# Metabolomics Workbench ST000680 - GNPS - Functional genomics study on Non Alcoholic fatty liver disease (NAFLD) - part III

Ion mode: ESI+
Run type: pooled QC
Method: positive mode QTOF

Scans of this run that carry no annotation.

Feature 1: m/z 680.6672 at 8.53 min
663.4553|1.000
607.3931|0.305
409.3319|0.293
575.5029|0.235
551.3292|0.227
381.3005|0.206
495.2661|0.189
680.6602|0.137
645.5743|0.054
439.2035|0.048
342.3092|0.024
663.5673|0.024
383.3176|0.023
59.0625|0.023
378.3148|0.020
379.3148|0.016
343.3127|0.015
383.1418|0.015
407.3195|0.014
341.3084|0.013

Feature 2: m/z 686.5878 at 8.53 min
391.2870|1.000
149.0236|0.442
279.1595|0.396
205.0839|0.092
167.0311|0.081
408.3140|0.061
261.1488|0.040
432.3116|0.037
113.1330|0.034
385.3293|0.033
669.5898|0.033
576.5142|0.024
410.3402|0.023
429.0778|0.022
684.3818|0.019
668.5985|0.018
296.1885|0.017

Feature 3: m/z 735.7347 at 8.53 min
735.7312|1.000
88.1127|0.152
630.6201|0.140
184.0733|0.062
648.6221|0.035
648.6682|0.021
59.0633|0.021
648.6448|0.018
185.0773|0.012
700.6042|0.011
264.2685|0.009
675.5433|0.009
675.5150|0.009
262.2471|0.007
612.6064|0.005
612.6242|0.005
87.0545|0.005

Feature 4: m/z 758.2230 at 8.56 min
758.2230|1.000
281.0499|0.150
503.1062|0.131
429.0852|0.088
341.0162|0.064
355.0706|0.046
415.0354|0.044
221.0841|0.032
147.0641|0.018
207.0313|0.015
326.9659|0.015
184.0733|0.011
295.1028|0.011
266.9989|0.007
475.0082|0.007

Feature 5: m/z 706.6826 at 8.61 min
706.6807|1.000
409.3324|0.611
601.5197|0.473
407.3161|0.305
381.3015|0.108
59.0620|0.098
689.5737|0.082
435.3425|0.070
263.2354|0.032
245.2246|0.028
630.6254|0.025
339.2956|0.024
671.5812|0.023
265.2495|0.018
629.5478|0.018
648.6262|0.016
437.3644|0.015
145.0839|0.013
689.6055|0.012
630.5992|0.012
408.0388|0.011
704.3183|0.011
184.0715|0.010
671.5463|0.009
463.3841|0.009
704.3889|0.008
383.3174|0.008
163.1513|0.007

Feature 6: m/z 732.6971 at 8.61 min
732.6913|1.000
184.0730|0.603
697.5898|0.084
59.0613|0.070
672.6219|0.063
673.6186|0.053
591.5206|0.044
672.5994|0.044
715.5970|0.036
715.4888|0.036
647.5928|0.035
409.3244|0.034
591.5575|0.033
591.5981|0.033
672.6426|0.032
547.3496|0.032
714.6099|0.024
124.9988|0.024
656.6370|0.023
633.6557|0.023

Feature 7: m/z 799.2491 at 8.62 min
799.2513|1.000
59.0617|0.077
391.2752|0.060
149.0253|0.058
392.2908|0.047
525.4410|0.031
549.5080|0.024
748.6010|0.018
573.4748|0.016
781.6573|0.009
695.6190|0.009
392.2769|0.007

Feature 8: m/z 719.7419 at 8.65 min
684.5972|1.000
702.6091|0.850
420.3600|0.448
340.2946|0.399
339.2923|0.393
419.3477|0.374
346.3247|0.094
632.6232|0.086
88.1115|0.075
578.5184|0.070
345.3050|0.061
337.2844|0.060
338.2736|0.052
618.6200|0.050
402.3541|0.046
447.3959|0.045
441.2890|0.042
422.3624|0.035
265.2530|0.030
448.3906|0.030
88.1231|0.029
659.6036|0.029
614.5104|0.028
413.2661|0.023
394.3395|0.023
604.5418|0.021
59.0639|0.021
422.3840|0.021
311.2595|0.020
441.3139|0.018
311.2501|0.018
422.3334|0.018
216.1810|0.017
133.0990|0.016
173.1426|0.015
683.5789|0.015

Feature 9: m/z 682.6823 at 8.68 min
665.4577|1.000
682.6776|0.700
609.3966|0.203
553.3328|0.170
647.5865|0.152
497.2728|0.108
665.5874|0.065
59.0627|0.061
496.2765|0.058
608.3896|0.044
381.3359|0.043
619.6306|0.043
383.3299|0.039
664.4614|0.036
624.6334|0.033
552.3340|0.031
665.6177|0.030
618.6091|0.023
385.3457|0.017
340.2892|0.016
383.3672|0.015
367.3374|0.015
439.2163|0.014
495.2730|0.014
339.3016|0.013
664.5770|0.013
632.6543|0.013
609.4398|0.013
383.3073|0.012
393.3273|0.012
368.3297|0.010

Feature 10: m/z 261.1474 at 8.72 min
98.9768|1.000
159.9996|0.884
201.0679|0.558
99.9816|0.262
160.0424|0.111

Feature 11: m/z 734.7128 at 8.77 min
734.7083|1.000
184.0735|0.482
59.0630|0.093
699.5753|0.062
549.5060|0.048
717.5881|0.045
435.3469|0.038
432.3488|0.038
356.9777|0.029
716.6010|0.028
124.9978|0.026
71.0603|0.024
411.3439|0.024
436.3473|0.022
717.6044|0.021
669.3623|0.020

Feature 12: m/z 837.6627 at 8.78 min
837.6644|1.000
548.4761|0.118
802.7029|0.107
547.4743|0.063
820.7051|0.047
576.5049|0.035
520.4456|0.027
550.4919|0.017
575.5005|0.017
522.4581|0.016
519.4385|0.015
546.4613|0.013
778.6124|0.011
652.5357|0.009
521.4609|0.009
549.4905|0.008
574.4864|0.007
602.5112|0.005
583.4436|0.005

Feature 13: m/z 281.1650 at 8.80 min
151.0278|1.000
150.0264|0.824
149.0226|0.529
281.1667|0.179
207.0915|0.152
205.0874|0.066
206.0898|0.050
121.0287|0.041
123.0331|0.024
122.0325|0.023
66.0423|0.018
221.0644|0.012
65.0440|0.011
161.0053|0.010

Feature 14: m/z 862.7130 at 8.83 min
862.7227|1.000
827.7104|0.237
573.4869|0.128
547.4738|0.073
575.5066|0.071
545.4541|0.046
845.7197|0.039
601.5217|0.022
809.7049|0.019
577.5090|0.013
591.4921|0.011
549.4830|0.010
311.2589|0.008
587.5092|0.007
574.4927|0.007
576.5125|0.007
562.4485|0.006
565.4713|0.006
563.4692|0.006
521.4512|0.005
593.5117|0.005
859.9269|0.005

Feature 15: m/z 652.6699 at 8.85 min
634.6404|1.000
265.2711|0.184
264.2670|0.118
616.6262|0.097
266.2750|0.059
632.6245|0.030
283.2824|0.027
633.6361|0.022
282.2780|0.020
284.2857|0.014
293.3024|0.014
252.2692|0.012

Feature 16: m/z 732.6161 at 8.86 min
732.6073|1.000
409.3313|0.188
184.0723|0.091
715.6185|0.052
433.3268|0.036
627.5255|0.026
339.2918|0.023
730.2908|0.022
627.5500|0.021
674.6019|0.019
715.5770|0.017
367.3365|0.016
385.3476|0.015
697.6061|0.015
672.6426|0.015
289.2563|0.014
411.3474|0.013
433.3650|0.012
463.3672|0.012
271.2391|0.011
715.5321|0.011
673.6414|0.011
447.3870|0.010
461.3655|0.009
647.5607|0.008
697.5797|0.008
205.1985|0.008
463.3899|0.008
672.6075|0.007
601.5319|0.006
674.6554|0.006
435.3397|0.006
730.2409|0.006

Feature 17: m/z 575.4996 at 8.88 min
575.5043|1.000
279.1554|0.257
280.1609|0.215
149.0233|0.193
205.0835|0.139
206.0894|0.082
150.0265|0.058
135.1152|0.013
123.1164|0.008
71.0905|0.006
121.1026|0.006

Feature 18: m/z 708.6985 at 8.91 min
409.3315|1.000
603.5349|0.618
59.0630|0.064
691.5867|0.038
265.2527|0.037
437.3648|0.024
632.6353|0.022
575.5057|0.014
247.2432|0.010

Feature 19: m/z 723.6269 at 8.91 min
663.4563|1.000
632.6355|0.784
706.5060|0.429
650.6424|0.317
607.3884|0.179
264.2677|0.127
424.3640|0.126
74.0983|0.120
551.3183|0.117
664.4484|0.102
409.3307|0.079
614.6180|0.078
495.2704|0.078
603.5568|0.064
551.3411|0.062
607.4144|0.061
407.3614|0.057
603.5362|0.057
426.3805|0.053
608.5882|0.051
706.6203|0.051
408.3647|0.047
59.0620|0.043
282.2802|0.041
688.6038|0.041
660.6689|0.038
580.3691|0.037
245.1858|0.036
203.1781|0.035
177.1643|0.032
423.3571|0.027
614.6394|0.026
706.5967|0.024
88.1159|0.024
120.0892|0.021
269.2299|0.021

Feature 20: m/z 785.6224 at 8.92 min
524.4789|1.000
523.4745|0.727
184.0750|0.672
552.5153|0.493
700.5748|0.345
689.5396|0.223
496.4461|0.202
285.2368|0.172
725.5938|0.153
185.0756|0.147
494.4104|0.126
433.3498|0.094
768.6611|0.094
749.6025|0.093
725.5491|0.092
700.6751|0.090
495.4293|0.076
227.1854|0.068
725.4912|0.061
689.5914|0.060
634.6395|0.057
551.5027|0.053
237.1430|0.052

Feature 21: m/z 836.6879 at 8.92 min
549.4872|1.000
801.6927|0.853
547.4698|0.828
575.5041|0.315
565.4772|0.274
537.4478|0.243
519.4402|0.206
563.4670|0.191
819.7016|0.177
545.4614|0.164
591.4958|0.157
573.4915|0.152
577.5174|0.128
521.4551|0.124
536.4418|0.082
564.4717|0.079
783.6745|0.078
603.5350|0.068
672.6199|0.052
819.7336|0.048
311.2603|0.040
550.4974|0.033
576.5018|0.032
776.6072|0.028
551.4895|0.028
339.2933|0.026
574.5018|0.022
759.5727|0.022
285.2400|0.022
533.4620|0.020
601.5168|0.018
539.4532|0.018
548.4681|0.016
313.2684|0.015
834.0673|0.015
651.5349|0.015

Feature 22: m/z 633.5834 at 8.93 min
264.2680|1.000
265.2707|0.765
615.6228|0.450
282.2797|0.143
283.2834|0.104
252.2684|0.098
603.6260|0.084
253.2713|0.066
368.3877|0.029
369.3929|0.025
631.6157|0.024

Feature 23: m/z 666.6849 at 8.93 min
666.6791|1.000
631.5662|0.676
367.3250|0.185
339.2899|0.151
648.6567|0.142
496.2813|0.097
341.3072|0.082
648.6008|0.078
610.3931|0.076
649.5884|0.072
59.0618|0.067
554.3229|0.053
631.5201|0.045
311.2914|0.043
497.2844|0.042
384.3477|0.040
554.3446|0.036
88.1156|0.036
553.3674|0.030
369.3539|0.029
648.6798|0.029
498.2846|0.029
610.4200|0.028
553.3347|0.027
636.6184|0.026
366.3070|0.024
365.3038|0.022
383.3371|0.020
369.3854|0.020
649.5519|0.020
301.2550|0.018
385.1362|0.015
384.3336|0.015
342.2992|0.014
175.1558|0.014
296.2989|0.013

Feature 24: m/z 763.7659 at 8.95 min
763.7707|1.000
59.0634|0.391
184.0712|0.271
88.1118|0.190
715.5618|0.124
658.6523|0.111
728.6563|0.111
578.5170|0.093
185.0787|0.074
658.6414|0.059
676.6526|0.054
605.4676|0.051
292.3098|0.044
761.1475|0.043
746.7002|0.042
664.4313|0.040
101.1129|0.036
447.3105|0.033

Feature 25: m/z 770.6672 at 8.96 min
770.6677|1.000
753.6400|0.462
629.5492|0.425
735.6345|0.279
735.6096|0.139
339.2932|0.095
752.6854|0.054
628.5531|0.043
341.3188|0.041
752.6649|0.040
397.3555|0.039
471.3891|0.037
627.5468|0.037
752.7217|0.030
341.2978|0.027
712.3901|0.026
705.4754|0.026
365.3028|0.026
688.6027|0.026
685.5468|0.026
425.3871|0.025
367.3247|0.023
449.3901|0.023
213.1666|0.021
443.3625|0.021
419.3450|0.020
735.6949|0.020
629.5000|0.018
343.2986|0.018
339.0440|0.018
445.3753|0.015
247.2387|0.015
383.3185|0.014
367.3342|0.014
752.5061|0.013
313.2772|0.013

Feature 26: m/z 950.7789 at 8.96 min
672.6255|1.000
301.1439|0.032
868.7212|0.023
184.0739|0.018
579.5299|0.014
865.6935|0.014
670.4742|0.014
603.5350|0.013
915.7449|0.011
842.7137|0.010

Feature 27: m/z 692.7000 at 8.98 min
692.7015|1.000
414.2682|0.726
413.2640|0.522
301.1409|0.238
302.1426|0.185
674.6663|0.125
369.3365|0.080
657.5854|0.080
59.0630|0.065
577.5184|0.046
363.2901|0.034
289.2490|0.030
675.5767|0.030
657.5584|0.028
391.3250|0.027
341.3089|0.027
577.5520|0.027
675.6184|0.023
391.3059|0.021
675.5927|0.021
657.6419|0.021
425.4075|0.020
393.3320|0.016
266.2737|0.016
675.5170|0.014
634.6576|0.014
604.5579|0.014
135.1109|0.011
409.3956|0.011
657.6072|0.011
656.6585|0.011
279.2916|0.009
278.2905|0.009
381.3177|0.008

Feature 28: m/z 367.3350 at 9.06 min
367.3370|1.000
88.1130|0.838
89.1163|0.254
159.1178|0.055
145.1032|0.051
322.3188|0.044
247.2429|0.029
173.1344|0.028
133.1048|0.020
241.1939|0.020
259.2437|0.019
255.2130|0.019
261.2514|0.019
105.0726|0.019
199.1449|0.018
81.0711|0.017
109.1021|0.016
161.1341|0.014
280.0928|0.013
185.1350|0.012
129.0759|0.011
157.0994|0.011
119.0859|0.011
325.2893|0.011
147.1178|0.011
107.0887|0.010
201.1726|0.010
149.1395|0.010
193.1949|0.010
131.0886|0.009
95.0882|0.009
201.1624|0.009

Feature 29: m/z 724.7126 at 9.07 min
424.3575|1.000
425.3590|0.956
664.4515|0.904
605.5395|0.713
707.6215|0.414
423.3547|0.336
689.6252|0.279
604.5358|0.216
407.3659|0.195
496.2699|0.119
647.6561|0.119
679.6593|0.105
135.1160|0.099
608.3799|0.077
191.1791|0.075
706.7021|0.071
687.6420|0.070
452.3724|0.070
59.0631|0.069
245.1929|0.066
648.6605|0.057
246.1902|0.056
189.1625|0.054
229.1944|0.054
552.3490|0.052
452.3912|0.052
165.0930|0.052
423.3804|0.050
427.4044|0.046
495.2655|0.045
178.1578|0.042
524.5390|0.041
266.2577|0.040
161.1342|0.040
137.1335|0.039
133.1058|0.039

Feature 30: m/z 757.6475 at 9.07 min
757.6418|1.000
675.6579|0.205
184.0748|0.045
59.0611|0.043
675.6233|0.033
674.6521|0.026
697.4854|0.020
604.5289|0.019
475.3617|0.017
699.5986|0.013
147.0723|0.012
384.3436|0.010
698.4772|0.007
675.5964|0.007
672.5989|0.007

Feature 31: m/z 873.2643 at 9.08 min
873.2642|1.000
59.0638|0.039
575.5055|0.037
786.6041|0.030
184.0723|0.017
577.5234|0.017
855.7610|0.015
855.7245|0.012
601.5153|0.011
855.7108|0.011
573.4919|0.009
547.4695|0.009
604.5688|0.007
786.6517|0.007
856.6944|0.006
856.7523|0.006
829.7068|0.006
574.4776|0.005

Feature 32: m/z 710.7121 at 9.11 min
493.4242|1.000
710.7148|0.651
521.4584|0.514
465.3946|0.456
439.3766|0.453
675.6201|0.300
411.3468|0.241
467.4095|0.238
549.4916|0.102
423.3627|0.057
693.5839|0.053
437.3597|0.047
495.4503|0.047
59.0621|0.046
652.6586|0.045
410.3798|0.042
424.3813|0.035
674.6335|0.033
693.6398|0.029
647.6718|0.028
183.1719|0.027
340.2919|0.027
369.3484|0.025
410.3412|0.023
591.5283|0.021
325.2685|0.021
81.0721|0.021
693.6171|0.020
121.0966|0.020
88.1127|0.017
387.3621|0.017
237.2208|0.017
135.1161|0.017
368.3451|0.017
341.2956|0.017
708.3663|0.016

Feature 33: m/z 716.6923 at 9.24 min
716.6908|1.000
59.0631|0.136
699.5954|0.020
575.4976|0.010

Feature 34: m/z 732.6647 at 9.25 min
184.0740|1.000
369.3480|0.167
714.6953|0.153
715.6262|0.082
385.3463|0.075
715.5989|0.074
697.5947|0.062
383.3311|0.052
696.5826|0.046
696.6102|0.046
591.5403|0.043
125.0020|0.041
730.2632|0.040
347.3515|0.033
714.7360|0.031
348.3571|0.027

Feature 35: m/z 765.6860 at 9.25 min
765.6772|1.000
680.6201|0.673
88.1137|0.146
660.6666|0.131
102.1285|0.091
703.6138|0.073
580.5382|0.062
678.6586|0.060
748.7073|0.047
59.0632|0.047
608.3922|0.044
683.6162|0.044
748.6771|0.041
493.4193|0.039
664.4346|0.037
521.4574|0.036
683.6431|0.032
703.5753|0.027
549.4819|0.025
763.1757|0.024
624.4924|0.022
492.3968|0.022
664.4703|0.021
292.2994|0.020
492.4296|0.020
642.6702|0.018
550.4820|0.017
107.9682|0.017
539.4092|0.016
522.4625|0.016
511.3884|0.016
705.5824|0.014
664.6717|0.014

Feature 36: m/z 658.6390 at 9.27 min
640.6258|1.000
360.3511|0.157
658.6410|0.128

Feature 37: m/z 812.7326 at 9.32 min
551.5029|1.000
727.6191|0.635
184.0731|0.595
579.5411|0.442
795.6661|0.434
493.4282|0.367
543.4411|0.329
571.4829|0.271
627.5288|0.262
795.7063|0.233
547.4813|0.211
491.4190|0.184
545.4670|0.181
517.4338|0.174
541.4243|0.153
523.4819|0.149
515.3990|0.145
539.4496|0.142
777.6678|0.137
513.3908|0.133
545.4506|0.124
489.3848|0.114
521.4587|0.102
750.6144|0.096
341.2940|0.091
517.4130|0.091
567.4996|0.089
560.4974|0.089
569.4487|0.089
794.7602|0.079
752.5975|0.077
515.4179|0.074
197.0792|0.071
467.4072|0.071
465.3933|0.071
489.4019|0.070

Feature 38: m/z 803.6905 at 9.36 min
803.6812|1.000
413.2660|0.498
743.5949|0.055
59.0623|0.038
785.7401|0.029
301.1372|0.017
743.5406|0.013
743.6462|0.012
184.0762|0.012
721.5175|0.012
301.1501|0.011
786.6898|0.010
321.2164|0.009
702.6849|0.009
433.3214|0.009
461.3217|0.007
785.6776|0.007
767.5973|0.007
534.4587|0.006
497.2847|0.006
263.2600|0.006
405.3065|0.005
405.3225|0.005

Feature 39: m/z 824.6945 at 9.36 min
806.7391|1.000
551.4652|0.395
577.5157|0.291
264.2706|0.193
551.5034|0.173
537.4877|0.136
565.4689|0.127
502.4959|0.127
807.6932|0.082
547.4778|0.070
523.4773|0.069
765.5778|0.068
565.5245|0.067
579.5045|0.064
525.4164|0.061
479.3948|0.058
523.4412|0.056
339.2868|0.049
537.4506|0.049
552.5060|0.044
549.4846|0.042
533.4412|0.041
520.5081|0.035
807.7680|0.032
550.4744|0.031
742.6111|0.030
565.5021|0.028
789.6974|0.025
313.2707|0.024
550.4946|0.023
789.6719|0.022
601.5215|0.022
579.5367|0.021
568.4897|0.021
540.5270|0.021
509.4481|0.020

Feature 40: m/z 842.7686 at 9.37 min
551.4956|1.000
553.5084|0.977
552.5084|0.867
550.4935|0.702
825.7338|0.631
807.7567|0.372
549.4877|0.197
825.7703|0.166
807.7094|0.163
657.6161|0.093
569.5148|0.086
577.5240|0.082
184.0717|0.073
523.4664|0.062
578.5063|0.054
824.7191|0.052
806.7283|0.051
495.4499|0.050
580.5535|0.044
568.5065|0.043
538.4879|0.042
777.5422|0.038
765.4977|0.038
